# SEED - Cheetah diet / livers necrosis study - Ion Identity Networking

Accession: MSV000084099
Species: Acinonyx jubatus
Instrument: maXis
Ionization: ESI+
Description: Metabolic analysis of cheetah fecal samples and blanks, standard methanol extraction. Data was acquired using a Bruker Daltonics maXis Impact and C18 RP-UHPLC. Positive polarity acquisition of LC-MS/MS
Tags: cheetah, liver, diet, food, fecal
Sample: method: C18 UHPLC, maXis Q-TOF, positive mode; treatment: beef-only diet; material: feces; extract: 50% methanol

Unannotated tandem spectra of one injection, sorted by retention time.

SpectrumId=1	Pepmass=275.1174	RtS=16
142.0438 = 65
143.0502 = 170
144.0582 = 102
187.0777 = 452
188.0852 = 999
189.0843 = 91
190.0811 = 43
201.0327 = 39
230.0968 = 51
275.1168 = 159
$$$$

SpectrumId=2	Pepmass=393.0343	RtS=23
86.0968 = 48
110.9749 = 47
132.1006 = 44
138.9707 = 120
156.9809 = 999
157.9846 = 61
174.9915 = 893
193.0023 = 538
211.0137 = 72
256.9992 = 45
275.0071 = 240
276.0130 = 34
293.0169 = 115
$$$$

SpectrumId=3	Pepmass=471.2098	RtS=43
122.0594 = 114
132.0662 = 146
174.0581 = 62
189.0711 = 55
191.0817 = 34
195.0771 = 592
196.0769 = 35
209.0922 = 63
213.0899 = 36
223.0715 = 999
224.0738 = 86
232.1442 = 92
294.1445 = 114
322.1379 = 141
323.1057 = 45
$$$$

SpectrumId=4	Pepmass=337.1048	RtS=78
107.0495 = 300
115.0211 = 54
126.0381 = 87
128.0536 = 67
143.0623 = 54
160.0431 = 359
163.0888 = 102
174.0557 = 60
189.0701 = 999
190.0718 = 87
305.0951 = 83
323.1108 = 99
337.1003 = 69
$$$$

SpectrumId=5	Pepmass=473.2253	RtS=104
116.0701 = 175
122.0605 = 45
174.0570 = 72
195.0764 = 344
196.0834 = 57
223.0708 = 999
224.0777 = 74
294.1454 = 143
322.1329 = 68
323.1410 = 44
$$$$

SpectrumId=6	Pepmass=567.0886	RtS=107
114.0359 = 68
122.0265 = 65
160.0065 = 65
160.0432 = 999
161.0440 = 82
162.0530 = 110
177.0357 = 109
217.0655 = 87
265.0660 = 88
293.0583 = 151
294.0451 = 123
303.0833 = 58
311.0688 = 235
312.0734 = 52
321.0573 = 45
349.0853 = 346
350.0946 = 59
470.1043 = 155
$$$$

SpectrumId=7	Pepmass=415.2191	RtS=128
86.0616 = 98
86.0973 = 93
132.0649 = 179
143.0824 = 578
143.1167 = 37
144.0866 = 50
171.0764 = 999
172.0796 = 117
245.1463 = 36
256.1664 = 87
284.1618 = 150
$$$$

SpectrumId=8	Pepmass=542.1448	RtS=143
113.0362 = 110
114.0374 = 155
129.1022 = 41
160.0418 = 999
161.0437 = 115
162.0378 = 42
207.0764 = 55
282.1131 = 30
310.1048 = 47
381.1785 = 36
$$$$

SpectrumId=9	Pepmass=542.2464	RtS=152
121.0873 = 67
138.0922 = 57
152.0717 = 439
165.0661 = 378
166.0826 = 80
167.0941 = 526
168.0987 = 57
173.0921 = 85
184.0975 = 312
195.0227 = 294
196.0420 = 224
197.0513 = 68
214.0540 = 999
215.0556 = 125
239.1135 = 60
282.1070 = 61
310.1024 = 185
381.1786 = 80
$$$$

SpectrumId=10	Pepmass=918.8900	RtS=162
127.0411 = 272
133.0483 = 283
138.0542 = 441
145.0501 = 664
163.0607 = 819
168.0652 = 825
186.0764 = 457
204.0868 = 999
366.1455 = 765
408.1799 = 395
409.1814 = 207
661.3717 = 928
662.3874 = 471
754.8643 = 275
$$$$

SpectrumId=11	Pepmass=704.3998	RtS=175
328.1896 = 101
345.1935 = 257
346.1937 = 88
373.1887 = 991
374.1908 = 215
375.2016 = 71
408.1773 = 73
427.2308 = 78
444.2620 = 999
445.2704 = 163
472.2559 = 845
473.2552 = 266
490.2666 = 90
491.2744 = 71
543.3297 = 86
571.3271 = 446
572.3282 = 172
589.3318 = 151
$$$$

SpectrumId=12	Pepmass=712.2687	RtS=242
70.0658 = 32
115.0850 = 34
129.1011 = 66
173.0933 = 46
189.0885 = 31
215.1384 = 40
367.2323 = 41
409.2366 = 38
490.2570 = 31
534.2559 = 66
536.2450 = 46
550.2155 = 460
551.2191 = 100
552.2297 = 32
553.2184 = 31
568.2397 = 50
569.2295 = 30
712.2670 = 999
$$$$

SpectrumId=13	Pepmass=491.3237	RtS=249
72.0800 = 69
86.0971 = 181
120.0783 = 88
126.0225 = 148
185.1640 = 277
199.1500 = 88
209.1328 = 999
210.1357 = 84
213.1616 = 162
227.1458 = 179
241.1588 = 82
275.1816 = 78
279.1698 = 154
315.2104 = 97
333.2229 = 267
351.2343 = 177
476.2471 = 104
477.2500 = 85
$$$$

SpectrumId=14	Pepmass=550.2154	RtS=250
148.0045 = 70
335.2401 = 15
373.2168 = 17
391.2271 = 29
409.2368 = 67
410.2389 = 15
411.2508 = 20
427.2448 = 18
460.2463 = 17
498.2357 = 31
514.1978 = 27
518.2585 = 18
532.2048 = 133
533.2150 = 23
534.2437 = 49
535.2059 = 15
536.2602 = 17
550.2142 = 999
$$$$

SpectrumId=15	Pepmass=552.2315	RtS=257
126.0219 = 17
148.0047 = 86
246.0395 = 14
307.2379 = 11
393.2416 = 15
411.2528 = 47
412.2586 = 23
429.2586 = 18
478.2667 = 18
500.2427 = 62
516.2159 = 28
518.2537 = 63
519.2597 = 21
534.2205 = 91
535.2236 = 36
536.2614 = 59
537.2617 = 19
552.2319 = 999
$$$$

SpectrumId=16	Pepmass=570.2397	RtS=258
109.0262 = 35
149.1336 = 38
155.0823 = 32
169.0522 = 32
187.0629 = 69
199.1824 = 49
205.0744 = 91
213.1012 = 32
329.1853 = 35
375.2759 = 39
549.3513 = 36
552.2275 = 181
553.2278 = 40
554.2084 = 32
554.2507 = 65
567.3477 = 104
568.2256 = 485
570.2391 = 999
$$$$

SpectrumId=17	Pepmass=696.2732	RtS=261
148.0035 = 12
500.2478 = 14
516.2162 = 14
518.2553 = 57
519.2572 = 19
534.2209 = 215
535.2266 = 64
536.2227 = 18
576.2326 = 11
680.3103 = 23
696.2729 = 999
$$$$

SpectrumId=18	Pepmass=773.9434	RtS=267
126.0219 = 32
227.1436 = 34
319.2425 = 59
337.2532 = 247
338.2567 = 68
462.2679 = 999
463.2714 = 310
464.2688 = 90
480.2781 = 265
481.2817 = 83
498.2885 = 130
499.2916 = 40
516.2982 = 39
$$$$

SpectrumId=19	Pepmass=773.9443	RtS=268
126.0218 = 34
227.1437 = 34
319.2432 = 59
337.2535 = 245
338.2567 = 66
462.2679 = 999
463.2708 = 297
464.2695 = 91
480.2779 = 264
481.2815 = 81
498.2881 = 130
499.2919 = 39
516.2984 = 38
$$$$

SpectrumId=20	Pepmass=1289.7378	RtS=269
337.2529 = 94
462.2681 = 999
463.2715 = 299
464.2699 = 85
480.2788 = 739
481.2822 = 218
482.2804 = 65
498.2891 = 647
499.2926 = 208
500.2912 = 66
516.2997 = 330
517.3032 = 97
1013.5794 = 40
1031.5908 = 522
1032.5940 = 330
1033.5927 = 152
1034.5923 = 54
$$$$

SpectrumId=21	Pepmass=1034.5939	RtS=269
337.2535 = 136
338.2572 = 35
462.2682 = 999
463.2715 = 303
464.2699 = 87
480.2784 = 456
481.2818 = 144
482.2798 = 44
498.2888 = 305
499.2923 = 99
500.2905 = 32
516.2994 = 112
517.3024 = 39
1031.5909 = 75
1032.5940 = 55
$$$$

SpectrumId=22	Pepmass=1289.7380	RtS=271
337.2531 = 89
462.2682 = 999
463.2717 = 293
464.2698 = 83
480.2789 = 713
481.2823 = 224
482.2807 = 69
498.2893 = 710
499.2923 = 215
500.2921 = 65
516.2994 = 342
517.3036 = 98
518.3016 = 36
1013.5828 = 41
1031.5911 = 534
1032.5944 = 317
1033.5944 = 153
1034.5933 = 51
$$$$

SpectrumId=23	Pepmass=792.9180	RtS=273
126.0223 = 49
319.2418 = 67
337.2525 = 272
338.2565 = 77
462.2681 = 999
463.2706 = 296
464.2676 = 93
480.2783 = 196
481.2812 = 69
498.2879 = 72
500.2151 = 289
501.2176 = 106
518.2254 = 106
520.2725 = 71
538.2811 = 165
539.2841 = 51
554.2460 = 133
560.2667 = 65
$$$$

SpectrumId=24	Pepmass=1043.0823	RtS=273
337.2534 = 125
462.2678 = 999
463.2714 = 282
464.2688 = 81
480.2787 = 522
481.2812 = 145
498.2882 = 409
499.2920 = 120
500.2871 = 53
516.2988 = 210
517.3042 = 53
520.2719 = 126
538.2819 = 756
539.2843 = 236
540.2845 = 71
1031.5914 = 204
1032.5947 = 107
1033.5940 = 57
$$$$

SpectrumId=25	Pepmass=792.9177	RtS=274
319.2407 = 85
337.2528 = 318
338.2568 = 75
462.2672 = 999
463.2713 = 317
464.2723 = 95
480.2781 = 213
481.2832 = 55
498.2892 = 86
500.2155 = 328
501.2181 = 110
502.2620 = 73
518.2250 = 92
520.2689 = 74
538.2800 = 242
539.2837 = 52
554.2466 = 133
560.2646 = 89
$$$$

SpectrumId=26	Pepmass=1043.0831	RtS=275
337.2533 = 133
462.2681 = 999
463.2722 = 285
464.2691 = 65
480.2786 = 548
481.2809 = 150
498.2887 = 409
499.2900 = 136
502.2594 = 48
516.2985 = 185
517.3012 = 63
520.2717 = 133
521.2737 = 49
538.2815 = 714
539.2857 = 213
540.2827 = 75
1031.5885 = 215
1032.5974 = 115
$$$$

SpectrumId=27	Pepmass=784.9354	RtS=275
126.0211 = 57
319.2432 = 76
337.2533 = 254
395.2567 = 89
413.2678 = 162
462.2673 = 999
463.2709 = 291
464.2705 = 68
480.2775 = 244
481.2805 = 93
484.2508 = 106
498.2882 = 124
502.2602 = 188
520.2703 = 318
521.2753 = 75
538.2816 = 729
539.2831 = 242
540.2818 = 80
$$$$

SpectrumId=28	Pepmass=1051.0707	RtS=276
337.2515 = 103
395.2550 = 56
413.2662 = 95
462.2676 = 484
463.2755 = 123
480.2795 = 227
481.2778 = 101
498.2855 = 167
499.2906 = 76
502.2570 = 86
516.3028 = 104
520.2727 = 262
521.2776 = 65
538.2802 = 999
539.2834 = 222
540.2828 = 69
560.2626 = 60
1031.5939 = 80
$$$$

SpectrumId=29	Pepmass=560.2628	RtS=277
145.1025 = 29
148.0045 = 84
295.2440 = 38
317.2247 = 25
337.2514 = 65
434.2884 = 34
500.2235 = 28
504.2126 = 28
506.2356 = 84
507.2260 = 39
524.2407 = 134
525.2506 = 35
540.2345 = 27
554.2488 = 83
555.2480 = 29
557.2489 = 127
558.2425 = 168
560.2632 = 999
$$$$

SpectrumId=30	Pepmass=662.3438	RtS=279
126.0213 = 104
208.0640 = 58
319.2408 = 44
337.2532 = 206
338.2565 = 49
462.2678 = 999
463.2704 = 310
464.2687 = 83
480.2775 = 217
481.2813 = 59
$$$$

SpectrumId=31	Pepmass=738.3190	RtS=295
436.2871 = 9
542.2958 = 29
558.2635 = 44
559.2622 = 15
560.3043 = 83
561.3066 = 33
576.2689 = 212
577.2694 = 62
578.2732 = 15
610.2816 = 13
618.2718 = 17
722.3436 = 8
735.3692 = 8
736.3004 = 27
738.3189 = 999
$$$$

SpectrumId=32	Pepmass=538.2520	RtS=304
241.1317 = 71
361.2359 = 71
412.3066 = 41
439.1971 = 42
502.2393 = 111
520.2423 = 180
521.2504 = 99
536.2356 = 208
538.2499 = 999
$$$$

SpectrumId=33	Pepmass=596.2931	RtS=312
299.1425 = 44
516.2104 = 97
534.2206 = 198
535.2236 = 79
576.2648 = 66
578.2812 = 90
579.2839 = 29
594.2780 = 857
596.2915 = 999
$$$$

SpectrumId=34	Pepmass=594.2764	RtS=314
173.1334 = 46
296.2051 = 48
379.3075 = 76
395.2950 = 83
396.2983 = 56
397.3113 = 120
413.3044 = 45
431.3125 = 116
433.3288 = 79
434.3358 = 66
542.2467 = 48
560.2755 = 116
576.2614 = 85
577.2775 = 62
578.2826 = 579
579.2892 = 246
580.3002 = 43
594.2794 = 999
$$$$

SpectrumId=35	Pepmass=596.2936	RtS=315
97.0657 = 43
171.1208 = 37
227.1440 = 53
229.1555 = 37
269.1942 = 70
379.2918 = 49
380.3023 = 42
397.3116 = 578
398.3110 = 161
399.3204 = 46
415.3206 = 150
416.3276 = 46
433.3323 = 109
434.3368 = 45
560.2762 = 47
578.2786 = 111
594.2744 = 236
596.2930 = 999
$$$$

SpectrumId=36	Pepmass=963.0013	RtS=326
129.0567 = 109
441.3698 = 101
442.3780 = 84
461.1888 = 86
507.1312 = 999
508.1352 = 117
$$$$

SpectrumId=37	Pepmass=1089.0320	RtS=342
85.0278 = 192
127.0380 = 296
129.0540 = 468
145.0502 = 669
147.0671 = 187
405.3521 = 130
406.3507 = 115
423.3623 = 452
424.3634 = 226
445.1335 = 127
507.1329 = 999
508.1440 = 200
651.2843 = 119
651.7766 = 112
963.4716 = 285
964.4824 = 149
981.4855 = 164
982.4796 = 114
$$$$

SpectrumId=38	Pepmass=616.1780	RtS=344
204.0864 = 23
207.9836 = 17
269.9348 = 17
287.9445 = 17
290.9279 = 20
393.9705 = 17
455.9964 = 38
475.9938 = 31
477.9910 = 76
540.0075 = 151
555.1617 = 34
557.1627 = 326
558.0260 = 28
558.1690 = 72
613.3497 = 18
614.1263 = 17
614.1862 = 72
616.1779 = 999
$$$$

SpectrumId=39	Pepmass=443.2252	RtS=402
148.0034 = 39
402.1988 = 745
403.1976 = 204
404.1966 = 74
420.2094 = 999
421.2147 = 250
422.2165 = 69
438.2189 = 204
$$$$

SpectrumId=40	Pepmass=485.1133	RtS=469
184.8889 = 53
485.1110 = 999
$$$$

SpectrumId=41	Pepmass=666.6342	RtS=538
147.1130 = 52
171.0146 = 89
309.2758 = 100
311.2957 = 999
312.2924 = 146
411.3354 = 98
412.3405 = 80
631.1644 = 60
664.6208 = 125
666.6375 = 295
$$$$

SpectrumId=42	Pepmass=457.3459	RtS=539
86.0962 = 77
87.1009 = 54
101.0412 = 57
116.0518 = 87
140.1035 = 68
172.0829 = 200
184.8881 = 54
238.2491 = 56
240.2686 = 299
255.2115 = 71
281.2296 = 107
298.2558 = 999
299.2599 = 168
300.2521 = 83
308.3332 = 59
312.2769 = 50
455.3370 = 66
457.3456 = 408
$$$$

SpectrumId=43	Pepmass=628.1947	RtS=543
73.0464 = 83
207.0320 = 86
223.0636 = 494
224.0642 = 107
225.0426 = 208
266.9992 = 144
281.0529 = 173
285.0098 = 330
286.0092 = 76
299.0615 = 381
300.0632 = 113
341.0182 = 114
355.0708 = 999
356.0700 = 338
357.0677 = 215
359.0275 = 227
371.1006 = 193
429.0888 = 101
$$$$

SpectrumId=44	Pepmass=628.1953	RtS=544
223.0633 = 538
224.0641 = 107
225.0441 = 276
266.9982 = 154
281.0507 = 197
285.0097 = 337
287.0074 = 81
299.0616 = 490
301.0584 = 95
341.0146 = 73
342.0158 = 83
355.0699 = 999
356.0700 = 446
357.0654 = 152
359.0288 = 132
360.0294 = 77
371.1029 = 198
429.0851 = 76
$$$$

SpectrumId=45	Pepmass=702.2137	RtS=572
149.0450 = 103
223.0632 = 444
224.0637 = 94
225.0428 = 169
266.9988 = 126
281.0505 = 224
285.0097 = 294
299.0611 = 467
300.0616 = 114
341.0179 = 225
355.0703 = 999
356.0710 = 350
357.0690 = 215
359.0298 = 446
360.0302 = 136
371.1013 = 243
372.1041 = 109
429.0878 = 238
$$$$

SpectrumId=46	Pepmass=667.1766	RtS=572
73.0469 = 162
147.0659 = 163
149.0449 = 325
167.0553 = 241
225.0422 = 235
239.0956 = 440
285.0119 = 261
299.0617 = 171
311.2935 = 497
312.2981 = 151
341.0189 = 866
342.0205 = 176
355.0714 = 381
359.0281 = 999
360.0314 = 339
361.0312 = 240
429.0909 = 286
430.0863 = 154
$$$$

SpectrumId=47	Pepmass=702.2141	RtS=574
149.0445 = 130
223.0638 = 625
224.0667 = 90
225.0436 = 180
267.0008 = 179
281.0520 = 276
285.0096 = 394
299.0606 = 518
341.0197 = 275
355.0706 = 999
356.0706 = 500
357.0670 = 297
359.0284 = 441
360.0261 = 104
361.0248 = 139
371.1005 = 196
429.0869 = 236
430.0913 = 124
$$$$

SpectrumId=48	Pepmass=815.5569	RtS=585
563.3657 = 50
815.5568 = 999
$$$$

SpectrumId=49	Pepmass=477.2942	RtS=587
91.0538 = 59
147.1148 = 177
184.8839 = 66
251.0429 = 69
253.0125 = 90
253.0430 = 999
254.0457 = 156
255.0515 = 61
309.1062 = 552
310.1092 = 107
327.1133 = 63
365.1675 = 498
366.1684 = 53
367.1764 = 72
461.2679 = 64
$$$$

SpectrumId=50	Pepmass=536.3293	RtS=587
147.1199 = 55
253.0443 = 527
281.2945 = 134
282.2791 = 938
283.2824 = 131
299.3060 = 237
309.1052 = 921
310.1069 = 107
318.7914 = 53
327.1204 = 59
354.8181 = 61
365.1684 = 999
366.1695 = 159
381.7975 = 46
383.1753 = 114
421.2343 = 179
477.2802 = 45
499.2780 = 400
$$$$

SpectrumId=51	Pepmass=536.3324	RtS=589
184.8903 = 61
242.8499 = 52
253.0434 = 179
254.0476 = 40
281.2944 = 133
282.2801 = 999
283.2849 = 223
299.3059 = 297
309.1060 = 215
310.1094 = 44
336.8056 = 54
363.7894 = 72
365.1674 = 416
373.1647 = 41
381.7946 = 55
421.2329 = 78
499.2811 = 151
$$$$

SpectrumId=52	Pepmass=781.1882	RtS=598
223.0653 = 91
224.0651 = 45
225.0590 = 34
266.9990 = 34
281.0485 = 39
285.0071 = 45
299.0615 = 81
342.0197 = 39
355.0706 = 144
356.0717 = 147
357.0691 = 197
359.0284 = 37
360.0297 = 55
371.1011 = 53
372.0985 = 41
430.0869 = 44
431.0894 = 42
781.1872 = 999
$$$$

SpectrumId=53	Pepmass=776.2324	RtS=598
223.0634 = 286
225.0431 = 90
281.0507 = 114
285.0102 = 180
297.0836 = 84
299.0622 = 405
300.0622 = 87
341.0170 = 163
355.0701 = 999
356.0691 = 304
357.0679 = 212
359.0287 = 233
360.0298 = 84
371.1008 = 314
372.1012 = 145
373.0969 = 80
429.0896 = 237
430.0875 = 76
$$$$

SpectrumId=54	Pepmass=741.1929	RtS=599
147.0659 = 258
149.0448 = 383
167.0555 = 267
221.0849 = 228
225.0430 = 348
239.0943 = 348
281.0512 = 535
299.0620 = 999
300.0622 = 379
301.0601 = 174
341.0182 = 266
344.9755 = 180
355.0694 = 264
359.0297 = 524
360.0303 = 229
415.0371 = 342
416.0364 = 157
429.0898 = 167
$$$$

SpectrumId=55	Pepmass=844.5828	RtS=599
190.8979 = 41
587.5467 = 59
588.5480 = 41
781.1956 = 139
782.1898 = 58
783.1868 = 217
784.1865 = 112
785.1847 = 52
844.5841 = 999
$$$$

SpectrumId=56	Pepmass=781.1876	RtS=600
223.0641 = 82
224.0649 = 30
225.0564 = 29
299.0611 = 72
300.0622 = 48
301.0581 = 54
355.0697 = 140
356.0721 = 103
357.0685 = 155
358.0696 = 39
359.0289 = 52
360.0280 = 37
361.0273 = 38
371.1009 = 31
372.1020 = 57
373.1002 = 37
431.0864 = 44
781.1860 = 999
$$$$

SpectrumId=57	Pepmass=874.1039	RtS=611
872.5923 = 87
874.1054 = 999
$$$$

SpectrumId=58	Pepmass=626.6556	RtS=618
190.8991 = 150
269.9346 = 47
274.9383 = 56
283.2626 = 60
289.9362 = 47
355.0702 = 73
415.9657 = 47
478.9900 = 50
540.0108 = 68
541.0096 = 181
541.9952 = 49
560.0261 = 67
622.0280 = 95
623.0347 = 999
624.0366 = 678
625.0464 = 123
$$$$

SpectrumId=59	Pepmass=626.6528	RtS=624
125.9920 = 53
190.9016 = 110
332.9599 = 48
355.0665 = 43
356.0654 = 51
477.0020 = 52
477.9931 = 111
478.9873 = 93
540.0029 = 41
541.0076 = 265
542.0073 = 77
559.0130 = 86
560.0342 = 43
623.0292 = 999
624.0334 = 829
625.0268 = 60
$$$$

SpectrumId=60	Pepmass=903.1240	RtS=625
902.6227 = 999
903.1218 = 858
$$$$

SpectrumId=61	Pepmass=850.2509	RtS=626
223.0643 = 207
281.0511 = 128
285.0109 = 155
297.0829 = 74
299.0638 = 253
300.0618 = 79
341.0168 = 110
355.0706 = 999
356.0704 = 343
357.0691 = 219
359.0292 = 248
360.0300 = 71
371.1014 = 390
372.1017 = 144
373.0924 = 78
429.0873 = 240
430.0882 = 113
445.1214 = 126
$$$$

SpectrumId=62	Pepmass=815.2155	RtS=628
147.0673 = 134
149.0462 = 221
221.0844 = 181
225.0429 = 154
239.0947 = 360
266.9988 = 96
281.0518 = 241
285.0093 = 220
299.0605 = 511
300.0639 = 137
341.0176 = 112
344.9791 = 95
355.0688 = 999
356.0694 = 373
357.0668 = 164
359.0305 = 181
415.0427 = 123
429.0929 = 117
$$$$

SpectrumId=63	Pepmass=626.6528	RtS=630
190.9019 = 106
289.9368 = 39
299.0621 = 37
355.0753 = 48
393.9747 = 42
394.9737 = 52
414.9787 = 38
477.9964 = 57
540.0161 = 55
541.0069 = 157
542.0120 = 110
559.0259 = 84
560.0227 = 48
622.0300 = 58
623.0290 = 999
623.5259 = 53
624.0333 = 741
625.0293 = 103
$$$$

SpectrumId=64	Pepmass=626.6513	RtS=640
190.9012 = 53
207.0330 = 38
331.9595 = 61
332.9591 = 46
355.0715 = 56
393.9689 = 39
413.9813 = 39
414.9666 = 38
476.9951 = 51
478.9963 = 50
540.0094 = 38
541.0101 = 101
542.0121 = 84
559.0115 = 47
622.9642 = 39
623.0319 = 999
624.0336 = 749
625.0380 = 123
$$$$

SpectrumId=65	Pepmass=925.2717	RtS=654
223.0614 = 163
281.0525 = 120
285.0091 = 99
299.0612 = 243
300.0605 = 81
342.0182 = 76
355.0703 = 999
356.0710 = 274
357.0681 = 221
359.0287 = 266
371.1012 = 507
372.1037 = 179
373.0970 = 89
429.0890 = 364
430.0918 = 182
431.0862 = 107
445.1188 = 214
922.0087 = 164
$$$$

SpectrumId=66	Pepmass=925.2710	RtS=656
223.0636 = 189
281.0525 = 114
285.0110 = 121
297.0842 = 99
299.0643 = 218
341.0194 = 129
355.0698 = 999
356.0700 = 282
357.0669 = 209
359.0288 = 261
361.0266 = 80
371.1012 = 394
372.1013 = 122
373.0963 = 89
429.0881 = 323
430.0901 = 124
431.0838 = 83
445.1206 = 127
$$$$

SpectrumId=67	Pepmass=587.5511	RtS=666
90.9760 = 51
587.5488 = 999
$$$$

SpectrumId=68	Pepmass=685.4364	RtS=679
190.9015 = 6
685.4357 = 999
$$$$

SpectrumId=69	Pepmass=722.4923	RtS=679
495.2665 = 109
551.3300 = 136
552.3344 = 43
607.3936 = 142
608.3959 = 74
663.4561 = 72
685.4353 = 999
686.4410 = 279
$$$$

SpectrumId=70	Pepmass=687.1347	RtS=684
132.9886 = 19
190.8996 = 17
331.1995 = 17
467.3098 = 18
685.4346 = 510
687.1375 = 999
$$$$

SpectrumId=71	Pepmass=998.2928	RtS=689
223.0665 = 218
281.0508 = 123
285.0073 = 89
297.0805 = 114
299.0612 = 185
341.0166 = 118
355.0702 = 999
356.0679 = 375
357.0652 = 231
359.0307 = 314
360.0337 = 91
371.1001 = 506
372.1002 = 163
373.0981 = 146
429.0873 = 373
430.0928 = 168
445.1227 = 143
503.0941 = 94
$$$$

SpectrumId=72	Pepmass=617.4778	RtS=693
393.9658 = 32
476.0028 = 39
477.9881 = 43
540.0073 = 213
558.0229 = 58
559.5172 = 999
560.5245 = 374
561.5246 = 58
615.5803 = 93
$$$$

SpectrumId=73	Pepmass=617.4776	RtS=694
413.9790 = 33
477.9836 = 44
540.0071 = 130
558.0175 = 49
559.5177 = 999
560.5237 = 377
561.5234 = 82
615.5834 = 96
$$$$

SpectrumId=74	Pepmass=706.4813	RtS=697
90.9768 = 34
559.5214 = 54
703.7244 = 56
706.4821 = 999
$$$$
